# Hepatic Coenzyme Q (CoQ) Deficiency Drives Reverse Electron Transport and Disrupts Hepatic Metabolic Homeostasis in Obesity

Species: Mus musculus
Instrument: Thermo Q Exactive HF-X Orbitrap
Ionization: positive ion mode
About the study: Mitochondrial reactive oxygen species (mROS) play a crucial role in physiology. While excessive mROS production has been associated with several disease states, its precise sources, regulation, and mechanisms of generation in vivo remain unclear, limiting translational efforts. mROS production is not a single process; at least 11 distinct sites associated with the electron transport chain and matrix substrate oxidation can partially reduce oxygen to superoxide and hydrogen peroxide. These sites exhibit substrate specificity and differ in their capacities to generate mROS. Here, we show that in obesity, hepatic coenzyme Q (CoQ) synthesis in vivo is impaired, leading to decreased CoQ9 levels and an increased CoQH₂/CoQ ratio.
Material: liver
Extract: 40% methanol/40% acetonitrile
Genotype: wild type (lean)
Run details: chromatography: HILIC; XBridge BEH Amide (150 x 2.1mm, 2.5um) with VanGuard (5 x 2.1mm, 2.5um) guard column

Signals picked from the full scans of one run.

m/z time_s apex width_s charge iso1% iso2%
264.943 1224 1.8e4 132 - - -
308.886 1235 1.6e4 84 - - -
101.108 1238 2.5e4 48 - - -
116.107 1252 2.9e4 69 - - -
158.154 1256 5.8e4 289 - - -
143.118 1258 1.6e4 39 - - -
102.128 1284 2.1e5 20 1 8 -
170.129 1289 5.5e4 20 - - -
139.973 1292 2.0e4 14 - - -
254.179 1296 2.3e4 33 - - -
298.205 1298 5.8e4 26 - - -
268.971 1298 2.2e4 20 - - -
341.872 1299 2.6e4 35 - - -
117.114 1301 2.1e4 25 - - -
394.875 1301 2.0e4 15 - - -
157.029 1302 5.0e4 22 - - -
180.033 1302 4.1e4 15 - - -
356.901 1302 2.3e4 11 - - -
175.039 1302 1.9e4 25 - - -
239.032 1302 1.8e4 24 - - -
307.940 1302 1.7e4 20 - - -
341.228 1304 1.3e5 22 1 17 -
120.982 1304 6.3e4 23 - - -
198.055 1304 3.8e4 22 - - -
385.254 1304 3.6e4 18 - - -
358.899 1304 2.7e4 15 - - -
278.932 1304 2.0e4 17 - - -
276.934 1304 1.9e4 17 - - -
203.035 1305 6.4e4 28 - - -
138.993 1305 5.9e4 25 - - -
305.943 1305 5.4e4 17 - - -
303.945 1305 4.9e4 18 - - -
163.012 1305 2.1e4 21 - - -
211.913 1305 1.6e4 21 - - -
